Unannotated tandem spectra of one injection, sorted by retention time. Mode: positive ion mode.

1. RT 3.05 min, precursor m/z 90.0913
72.081 999
90.091 443
70.065 106
82.449 27
59.134 25
74.690 25
83.695 23
53.426 23
51.571 22

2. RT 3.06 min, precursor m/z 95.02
53.998 999
54.034 781
68.050 24
55.042 21
67.029 18
73.999 17

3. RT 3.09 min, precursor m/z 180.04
56.965 999
97.991 142
105.033 131
116.002 126
139.018 44
164.884 28
54.914 23
63.925 23

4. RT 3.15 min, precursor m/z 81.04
54.034 999
53.998 317
68.036 23

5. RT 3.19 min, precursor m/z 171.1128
125.108 999
171.113 844
72.045 234
89.071 99
84.081 98
108.080 85
57.057 73
55.054 29
69.070 27
87.019 25
154.087 18
83.085 18
58.065 17
50.958 12

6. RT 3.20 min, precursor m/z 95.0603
53.998 999
54.034 718
95.060 210
67.029 23
68.050 22
55.042 15

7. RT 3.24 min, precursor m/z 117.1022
74.096 999
72.045 689
100.076 533
117.101 321
59.049 57

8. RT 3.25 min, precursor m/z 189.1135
107.060 999
189.113 924
66.034 565
148.087 422
62.982 162
123.965 78
64.927 70
146.982 41
164.167 36

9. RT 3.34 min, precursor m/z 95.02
53.998 999
54.034 776
68.050 20
67.029 18

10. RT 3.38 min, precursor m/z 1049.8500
143.016 999
89.005 374
145.011 366
329.213 228
144.019 185
330.218 138
115.022 124
331.214 107
91.002 99
161.027 81
117.017 35
105.001 27
739.893 23
73.028 22
90.009 22
536.905 19
245.970 16
396.874 16
146.015 16
163.022 16
116.025 16
175.172 15

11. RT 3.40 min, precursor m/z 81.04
54.034 999
53.998 447

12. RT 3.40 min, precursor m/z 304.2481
111.117 999
69.070 705
199.169 120
55.054 106
53.002 53
91.054 36
71.049 12
83.085 12

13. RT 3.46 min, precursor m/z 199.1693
69.070 999
111.116 589
55.054 148
53.002 114
158.155 34
71.049 26
83.086 22
108.008 16
74.096 14
67.054 13
88.901 12

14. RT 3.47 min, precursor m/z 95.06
53.998 999
54.034 751
95.060 105
68.964 16
89.003 16

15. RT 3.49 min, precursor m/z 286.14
222.127 999
226.124 744
168.080 726
224.144 490
180.081 472
258.149 357
167.072 325
154.065 291
183.103 256
182.097 247
194.096 245
212.143 244
240.137 237
196.075 230
207.106 208
268.130 200
286.143 122
196.112 120
193.089 120
169.089 98
195.105 88
211.097 81
198.128 77
181.090 72
209.119 70
206.097 63
210.092 61
268.031 60
213.992 50

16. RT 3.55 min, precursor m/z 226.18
81.070 999
95.085 769
67.054 628
173.133 611
79.054 572
107.086 436
91.054 407
93.070 394
131.086 379
55.054 293
226.178 264
191.144 213
209.152 190
163.148 182
147.117 166
105.070 155
69.070 152
83.085 139
109.101 119
149.132 117
121.101 116
53.039 109
97.065 64
117.070 57
208.170 46
53.003 44
180.175 44
57.034 42
83.049 42
65.039 39
145.102 37
57.070 36
109.064 36
55.018 36
111.081 34
119.085 31

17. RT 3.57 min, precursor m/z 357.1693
119.050 999
91.054 361
65.039 121
67.054 32
83.049 30
93.070 23
109.064 19
55.054 18
95.049 11

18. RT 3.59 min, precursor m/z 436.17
315.096 999
226.085 140
67.018 124
210.092 115
268.097 95
208.076 85
301.087 81
254.079 75
180.081 74
181.090 32
168.080 30
298.097 30
236.070 29
153.070 29
119.048 28
387.121 28
182.097 27
152.061 27
241.071 26
287.077 26
243.090 21
167.074 20
196.075 20
128.062 20
366.671 18
285.062 18
399.246 18
194.060 17
115.054 17
150.055 16
136.083 16
121.140 15
129.070 15

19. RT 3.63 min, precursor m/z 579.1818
331.091 999
168.080 332
226.085 241
317.089 150
210.092 144
167.072 88
240.101 81
212.072 75
182.097 64
180.082 56
152.063 51
242.081 49
198.091 43
153.070 37
181.090 36
141.070 34
208.076 26
299.066 26
184.075 26
128.062 16
196.075 16
254.083 14
270.077 14
154.065 13
115.054 12

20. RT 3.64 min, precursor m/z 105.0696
105.070 999
79.054 325
53.039 176
103.055 168
61.973 30

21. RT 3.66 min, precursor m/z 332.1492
149.059 999
105.033 681
53.039 144
95.049 41
81.034 18
51.023 18
244.132 17
225.044 17
91.054 16
98.984 15
77.038 13

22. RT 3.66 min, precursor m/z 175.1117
119.049 999
91.054 450
175.112 318
131.086 144
105.070 120
65.039 79
109.066 30
116.063 25
142.077 25
53.039 23
67.054 20
162.870 19
57.052 16

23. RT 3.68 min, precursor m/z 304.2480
111.116 999
69.070 804
55.054 132
199.168 109
53.003 69
83.086 36
57.070 21
71.049 21
67.054 10

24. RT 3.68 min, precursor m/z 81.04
54.034 999
53.998 410
78.879 25
68.985 18

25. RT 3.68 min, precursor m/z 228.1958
95.086 999
67.054 804
81.070 656
55.055 554
109.101 540
175.149 468
83.086 298
193.158 274
79.054 211
97.101 168
69.070 162
93.070 157
91.054 147
119.085 124
133.102 116
111.081 103
151.149 96
147.117 87
105.070 81
228.196 50
211.170 50
53.039 49
57.070 44
97.065 42
53.003 34
135.117 33
65.039 32
71.049 28
137.096 27
107.086 27
123.081 24
115.075 23
76.016 23
182.097 22
123.117 21
57.034 21

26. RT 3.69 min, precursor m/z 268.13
98.984 999
120.053 361
119.050 270
92.057 134
91.054 118
65.039 48
116.995 44
69.033 40
66.042 34
130.066 20
94.074 19
122.069 19
67.054 19
57.070 15
93.070 15
140.012 12
96.052 11
70.037 11
53.039 11
180.102 10
83.049 10

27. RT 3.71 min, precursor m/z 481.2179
172.112 999
143.073 385
144.080 161
228.137 72
180.082 58
270.149 44
194.096 39
224.143 35
157.089 34
156.081 34
195.105 30
181.088 30
288.158 30
115.054 27
210.129 27
117.057 26
167.072 26
168.081 23
182.098 23
117.070 19
446.183 19
116.062 19
142.066 19
130.066 15
252.139 15
196.112 13
209.119 12

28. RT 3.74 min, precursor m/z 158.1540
158.153 999
102.091 379
57.070 201
72.081 17
53.002 15
70.065 14
71.049 11
85.070 11

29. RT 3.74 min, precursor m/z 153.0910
111.081 999
93.070 235
153.092 225
91.054 156
95.049 70
53.039 52
130.880 38
79.054 38
77.038 33
55.018 33
55.055 28

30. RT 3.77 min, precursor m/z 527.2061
286.142 999
226.123 485
222.126 390
168.080 300
218.100 251
156.081 229
171.104 177
180.081 177
212.142 157
224.143 145
183.105 141
268.134 110
167.072 108
211.100 105
182.097 102
154.065 102
196.112 90
196.075 86
194.098 83
258.149 82
195.105 78
198.128 77
207.106 58
210.092 55
193.089 52
184.111 51
181.089 44
240.137 43
192.083 40
197.121 28
85.029 28
169.089 26
183.068 25
73.028 23
141.115 23
170.097 22

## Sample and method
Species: Homo sapiens
Instrument: Q Exactive
Smoking: NonSmoker
Material: urine
Extract: chloroform/methanol/water (1:3:1)
Method: pHILIC, Q Exactive, positive mode MS/MS
Clinical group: resistant hypertension patients
Project: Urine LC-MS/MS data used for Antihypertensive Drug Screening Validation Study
